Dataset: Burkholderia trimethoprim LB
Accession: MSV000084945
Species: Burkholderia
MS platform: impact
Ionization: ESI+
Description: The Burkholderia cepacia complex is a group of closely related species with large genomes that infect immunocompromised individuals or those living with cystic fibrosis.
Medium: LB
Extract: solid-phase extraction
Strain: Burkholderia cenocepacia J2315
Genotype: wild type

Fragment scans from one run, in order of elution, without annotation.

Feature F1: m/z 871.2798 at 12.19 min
M/Z: 70.0677, 116.0755, 183.1571, 184.1594, 211.1531, 212.1568, 229.1635, 326.2213, 327.2255, 433.0105, 434.0140, 451.0216, 452.0257, 518.1028, 519.1049, 520.1005, 546.0986, 547.1042, 643.1583, 756.2439, 757.2472
height: 12, 21, 69, 8, 63, 7, 9, 100, 18, 16, 3, 21, 5, 36, 10, 6, 13, 4, 4, 14, 6

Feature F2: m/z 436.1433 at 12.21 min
M/Z: 70.0680, 86.1001, 116.0755, 117.0783, 123.0247, 237.1261, 255.1370, 273.1516, 433.0101
height: 27, 12, 100, 5, 2, 6, 4, 3, 7

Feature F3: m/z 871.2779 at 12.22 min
M/Z: 70.0678, 116.0754, 117.0796, 183.1572, 184.1601, 211.1531, 212.1569, 229.1641, 326.2216, 327.2245, 433.0093, 434.0111, 435.0076, 451.0209, 452.0201, 453.0187, 473.3117, 518.1033, 519.1058, 520.1040, 546.0987, 547.1008, 756.2451, 757.2471, 758.2415
height: 11, 17, 2, 65, 7, 58, 6, 6, 100, 13, 13, 3, 3, 20, 3, 4, 3, 31, 12, 7, 13, 5, 17, 5, 3

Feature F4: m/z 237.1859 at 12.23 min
M/Z: 79.0576, 81.0736, 83.0890, 91.0581, 93.0736, 95.0896, 97.1053, 107.0899, 109.1056, 121.1063, 123.1216, 135.1228, 137.1014, 137.1380, 141.0969, 145.1072, 155.1127, 163.1186, 181.1298, 191.1876, 192.1911, 201.1719, 219.1838, 220.1869
height: 9, 19, 5, 8, 24, 43, 7, 29, 41, 38, 10, 35, 10, 19, 7, 4, 12, 8, 7, 100, 19, 10, 55, 7

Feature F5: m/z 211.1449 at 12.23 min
M/Z: 70.0682, 86.1001, 98.0642, 114.0960, 138.1333, 154.0806, 183.1579
height: 78, 100, 90, 30, 35, 54, 52

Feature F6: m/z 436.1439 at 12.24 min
M/Z: 70.0681, 86.1001, 116.0754, 117.0788, 237.1265, 255.1377, 273.1495, 433.0098
height: 31, 13, 100, 7, 7, 6, 4, 6

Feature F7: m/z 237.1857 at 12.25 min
M/Z: 67.0576, 69.0723, 79.0573, 81.0731, 83.0893, 91.0580, 93.0736, 95.0894, 96.0926, 97.1050, 105.0740, 107.0898, 109.1055, 110.1089, 119.0900, 121.1060, 123.0855, 123.1217, 133.1069, 135.1225, 137.1020, 137.1384, 139.0808, 141.0974, 145.1069, 149.1395, 153.0975, 155.1132, 163.1186, 167.1135, 181.1302, 191.1874, 192.1914, 201.1723, 219.1836, 220.1867
height: 5, 5, 12, 29, 9, 8, 31, 53, 7, 6, 7, 43, 48, 6, 7, 50, 6, 15, 5, 51, 12, 20, 4, 5, 4, 7, 4, 12, 7, 5, 12, 100, 14, 11, 55, 10

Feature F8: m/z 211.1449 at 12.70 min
M/Z: 70.0680, 86.0998, 98.0640, 114.0955, 138.1341, 154.0800, 155.1597, 169.0831, 183.1571
height: 90, 100, 87, 19, 29, 69, 13, 16, 29

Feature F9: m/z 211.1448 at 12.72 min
M/Z: 70.0677, 86.0998, 87.1033, 98.0643, 114.0956, 138.1333, 154.0805, 183.1568
height: 99, 85, 13, 100, 14, 34, 66, 28

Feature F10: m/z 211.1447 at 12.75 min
M/Z: 70.0678, 86.0999, 98.0640, 114.0959, 138.1335, 154.0799, 169.0825, 183.1566, 193.0844
height: 83, 99, 100, 24, 36, 69, 13, 30, 14

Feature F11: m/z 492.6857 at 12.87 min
M/Z: 70.0679, 183.1571, 229.1640, 230.1658, 433.0079, 451.0198
height: 35, 5, 100, 10, 8, 14

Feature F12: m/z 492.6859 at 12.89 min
M/Z: 70.0678, 86.1009, 183.1564, 229.1639, 230.1663, 433.0074, 451.0207
height: 39, 5, 4, 100, 11, 6, 10

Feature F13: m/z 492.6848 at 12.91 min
M/Z: 70.0679, 86.1003, 229.1635, 230.1675, 433.0070, 451.0218
height: 34, 5, 100, 12, 6, 8

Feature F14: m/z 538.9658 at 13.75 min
M/Z: 171.0357, 198.9948, 199.0314, 200.0334, 212.0039, 213.0119, 227.0283, 231.0061, 231.9750, 244.9846, 245.9931, 260.9261, 261.0163, 262.0182, 275.9503, 277.9669, 290.9735, 292.9880, 428.9570, 444.9892, 490.9750, 508.9362
height: 9, 9, 100, 12, 54, 20, 52, 18, 19, 12, 38, 26, 87, 10, 9, 26, 44, 17, 15, 25, 11, 13

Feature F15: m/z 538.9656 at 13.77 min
M/Z: 123.0302, 171.0361, 184.0076, 185.0151, 198.9962, 199.0314, 200.0342, 210.9958, 212.0034, 213.0103, 214.0184, 217.9963, 227.0275, 228.0308, 230.9695, 231.0060, 231.9762, 242.9684, 244.9848, 245.9925, 246.9992, 260.9263, 261.0164, 262.0193, 263.0117, 275.9495, 276.9576, 277.9655, 290.9744, 292.9895, 396.9820, 428.9560, 444.9891, 460.9292, 476.9628, 508.9384
height: 7, 10, 6, 6, 7, 100, 11, 6, 63, 23, 14, 7, 57, 7, 9, 14, 25, 9, 19, 54, 19, 24, 66, 11, 6, 7, 6, 28, 32, 14, 8, 11, 27, 8, 7, 7

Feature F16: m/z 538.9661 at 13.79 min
M/Z: 171.0356, 184.0080, 185.0143, 198.9944, 199.0318, 200.0347, 212.0035, 213.0100, 214.0007, 214.0185, 227.0275, 228.0322, 230.9670, 231.0051, 231.9769, 242.9686, 244.9858, 245.9925, 246.9992, 260.9263, 261.0166, 262.0196, 275.9506, 277.9666, 278.9673, 290.9747, 292.9899, 428.9571, 442.9742, 443.9820, 444.9890, 445.9908, 446.9875, 476.9612, 508.9343, 522.9495
height: 10, 8, 9, 6, 100, 10, 67, 23, 7, 11, 69, 6, 8, 15, 20, 9, 17, 46, 20, 29, 78, 11, 9, 31, 6, 45, 19, 14, 8, 6, 27, 7, 6, 7, 11, 8

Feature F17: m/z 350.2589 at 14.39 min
M/Z: 75.0123, 90.0174, 95.0886, 103.0265, 112.0318, 121.0373, 131.0054, 149.0167, 223.0561, 231.1503, 295.2037, 296.2095, 313.2169, 331.2268, 335.3067
height: 6, 8, 14, 11, 100, 11, 59, 12, 18, 72, 27, 7, 21, 14, 10

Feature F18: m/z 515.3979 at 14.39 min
M/Z: 85.1043, 95.0888, 112.0316, 113.0307, 121.0373, 131.0062, 223.0562, 231.1507, 295.2035, 313.2151, 350.2691, 350.7715, 351.2732, 387.2574
height: 4, 4, 100, 4, 8, 12, 34, 34, 10, 8, 96, 37, 8, 10

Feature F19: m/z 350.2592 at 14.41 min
M/Z: 81.0122, 95.0895, 103.0264, 112.0317, 112.9947, 121.0373, 131.0055, 149.0178, 223.0572, 231.1505, 239.2465, 295.2050, 313.2158, 331.2270
height: 7, 11, 15, 100, 8, 10, 82, 16, 21, 92, 9, 37, 22, 19

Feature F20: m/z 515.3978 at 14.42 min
M/Z: 85.1038, 112.0319, 121.0377, 131.0061, 149.0172, 223.0569, 231.1511, 239.2453, 295.2049, 313.2160, 331.2273, 350.2701, 350.7719, 351.2726, 351.7745, 387.2566, 405.2675
height: 4, 100, 13, 11, 3, 30, 30, 3, 9, 7, 6, 100, 33, 8, 4, 12, 3

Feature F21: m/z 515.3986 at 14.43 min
M/Z: 71.0883, 85.1042, 95.0886, 112.0317, 114.0286, 121.0375, 131.0057, 223.0564, 231.1511, 245.1211, 295.2050, 313.2148, 331.2266, 350.2694, 350.7701, 351.2717, 387.2561
height: 3, 3, 3, 100, 3, 11, 10, 24, 26, 4, 10, 6, 4, 78, 35, 8, 10

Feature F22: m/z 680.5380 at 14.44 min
M/Z: 112.0316, 115.0907, 223.0560, 231.1511, 232.1526, 350.2698, 350.7719, 351.2735, 353.2788, 354.2822, 387.2552, 515.4143, 515.9155, 516.4163, 516.9169, 517.4127
height: 16, 2, 5, 83, 4, 100, 49, 11, 87, 16, 5, 69, 41, 15, 4, 2

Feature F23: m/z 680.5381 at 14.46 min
M/Z: 112.0315, 115.0896, 223.0559, 231.1504, 232.1508, 350.2697, 350.7718, 351.2724, 353.2782, 354.2816, 387.2562, 515.4128, 515.9151, 516.4163, 516.9161
height: 19, 6, 5, 91, 2, 100, 36, 11, 99, 19, 6, 65, 50, 15, 3

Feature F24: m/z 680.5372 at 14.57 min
M/Z: 231.1506, 313.2842, 350.2693, 350.7714, 351.2730, 351.7731, 352.2668, 353.2782, 354.2819, 359.2755, 387.2553, 515.4133, 515.9149, 516.4166
height: 19, 2, 100, 42, 11, 2, 2, 64, 13, 2, 4, 30, 20, 7

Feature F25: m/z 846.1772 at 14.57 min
M/Z: 350.2693, 350.7712, 351.2723, 351.7719, 352.2673, 359.2754, 515.4134, 515.9151, 516.4161, 516.9176, 680.5569, 681.0590
height: 100, 44, 10, 3, 2, 2, 40, 26, 9, 3, 2, 2

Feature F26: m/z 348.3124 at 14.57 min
M/Z: 82.9825, 85.1038, 95.0885, 112.0315, 112.9939, 131.0058, 149.0182, 223.0563, 231.1509, 239.2450, 240.2487, 295.2043, 296.2079, 313.2147, 313.2838, 314.2882, 331.2285, 331.2941
height: 9, 18, 13, 44, 18, 100, 17, 13, 46, 44, 10, 75, 15, 48, 56, 12, 35, 13

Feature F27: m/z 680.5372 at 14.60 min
M/Z: 231.1506, 350.2696, 350.7715, 351.2729, 351.7736, 353.2780, 354.2817, 387.2547, 515.4132, 515.9150, 516.4166, 516.9176
height: 16, 100, 42, 11, 2, 80, 15, 3, 44, 28, 11, 3

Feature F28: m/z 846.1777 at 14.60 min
M/Z: 350.2696, 350.7713, 351.2723, 351.7742, 352.2671, 359.2755, 515.4136, 515.9149, 516.4169, 516.9185
height: 100, 43, 10, 2, 2, 3, 35, 22, 8, 2

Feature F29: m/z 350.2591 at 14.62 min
M/Z: 71.0868, 81.0724, 82.9830, 83.0889, 85.1042, 95.0886, 98.9784, 109.1041, 112.0318, 112.9948, 121.0367, 123.1207, 131.0057, 149.0171, 223.0575, 231.1504, 239.2457, 240.2497, 295.2041, 296.2089, 313.2156, 313.2844, 314.2191, 314.2885, 331.2269, 331.2947, 332.2989
height: 9, 12, 5, 8, 15, 21, 7, 12, 43, 9, 5, 7, 100, 18, 18, 37, 36, 10, 70, 13, 48, 48, 7, 18, 26, 9, 7

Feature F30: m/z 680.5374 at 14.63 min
M/Z: 231.1506, 350.2695, 350.7712, 351.2721, 351.7729, 353.2780, 354.2816, 359.2759, 387.2552, 515.4131, 515.9146, 516.4161, 516.9179
height: 16, 100, 44, 11, 2, 86, 16, 2, 4, 44, 28, 10, 2

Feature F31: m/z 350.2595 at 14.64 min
M/Z: 71.0878, 81.0723, 83.0883, 85.1036, 95.0890, 97.1030, 98.9788, 109.1038, 112.0317, 112.9954, 123.1204, 131.0056, 149.0174, 223.0561, 231.1513, 239.2453, 240.2482, 257.2574, 295.2043, 296.2104, 313.2156, 313.2836, 314.2209, 314.2877, 331.2267, 331.2953, 332.2307, 332.2991
height: 9, 10, 9, 18, 18, 5, 7, 9, 46, 15, 10, 100, 25, 15, 39, 35, 10, 5, 72, 9, 53, 44, 10, 13, 34, 14, 9, 7

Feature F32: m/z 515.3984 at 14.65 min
M/Z: 71.0872, 85.1037, 95.0887, 109.1049, 112.0316, 131.0058, 149.0169, 185.1305, 223.0564, 231.1506, 240.1567, 295.2041, 296.2086, 313.2156, 313.2845, 314.2195, 331.2274, 350.2694, 350.7710, 351.2724, 387.2552, 388.2583, 405.2664
height: 2, 5, 4, 3, 25, 11, 3, 2, 20, 33, 5, 18, 3, 11, 4, 3, 5, 100, 37, 10, 16, 3, 3

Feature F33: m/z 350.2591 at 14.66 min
M/Z: 71.0881, 81.0724, 85.1039, 95.0884, 109.1043, 112.0313, 112.9948, 131.0060, 132.0097, 149.0169, 223.0567, 231.1505, 239.2448, 240.1555, 240.2509, 295.2045, 296.2063, 313.2155, 313.2839, 314.2196, 314.2873, 331.2275, 332.2294
height: 8, 6, 11, 15, 7, 46, 18, 100, 5, 17, 23, 36, 26, 5, 7, 81, 12, 59, 38, 10, 13, 31, 6

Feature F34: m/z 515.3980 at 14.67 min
M/Z: 71.0875, 81.0728, 85.1037, 95.0883, 109.1047, 112.0313, 121.0369, 131.0059, 149.0163, 223.0561, 231.1507, 232.1540, 239.2442, 240.1555, 295.2038, 296.2086, 313.2162, 313.2839, 314.2195, 331.2272, 350.2694, 350.7711, 351.2729, 387.2552, 388.2586, 405.2657
height: 2, 2, 5, 4, 3, 29, 2, 13, 2, 22, 38, 2, 2, 5, 18, 2, 13, 4, 2, 6, 100, 41, 11, 17, 3, 3

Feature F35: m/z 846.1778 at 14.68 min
M/Z: 350.2695, 350.7715, 351.2726, 352.2666, 359.2755, 515.4130, 515.9147, 516.4160, 680.5572
height: 100, 42, 11, 2, 2, 36, 22, 8, 2

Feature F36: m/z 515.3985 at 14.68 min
M/Z: 71.0873, 81.0724, 85.1038, 95.0882, 109.1053, 112.0316, 121.0371, 123.1203, 131.0057, 149.0171, 185.1308, 194.1313, 223.0563, 231.1506, 232.1535, 239.2443, 240.1567, 295.2047, 296.2066, 313.2152, 313.2831, 314.2202, 331.2267, 350.2690, 350.7708, 351.2726, 351.7738, 359.2759, 369.2427, 387.2546, 388.2585, 405.2657
height: 4, 3, 8, 7, 3, 40, 4, 3, 21, 3, 3, 3, 31, 53, 2, 3, 8, 25, 5, 18, 5, 3, 8, 100, 40, 11, 3, 3, 2, 24, 4, 5

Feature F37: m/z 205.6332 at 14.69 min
M/Z: 81.0728, 82.9831, 85.1032, 86.9785, 95.0887, 98.9786, 112.9941, 131.0054, 149.0164
height: 5, 16, 7, 6, 8, 14, 17, 100, 17

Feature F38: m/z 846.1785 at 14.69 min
M/Z: 350.2690, 350.7706, 351.2722, 351.7717, 352.2666, 515.4132, 515.9144, 516.4163, 680.5572
height: 100, 44, 11, 2, 2, 38, 23, 8, 2

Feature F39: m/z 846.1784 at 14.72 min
M/Z: 350.2694, 350.7709, 351.2723, 352.2664, 359.2753, 515.4127, 515.9144, 516.4156, 680.5577, 681.0575
height: 100, 41, 11, 2, 3, 38, 24, 8, 2, 2

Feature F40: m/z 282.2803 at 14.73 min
M/Z: 69.0718, 81.0737, 83.0882, 85.1037, 86.0635, 93.0727, 95.0887, 97.0677, 97.1040, 100.0788, 107.0886, 109.1052, 111.0839, 111.1202, 114.0946, 121.1051, 125.1001, 128.1109, 135.1216, 142.1268, 149.1380, 247.2499, 265.2622, 266.2645
height: 41, 38, 74, 13, 22, 30, 63, 34, 65, 30, 23, 30, 35, 35, 39, 28, 18, 27, 26, 16, 27, 68, 100, 21
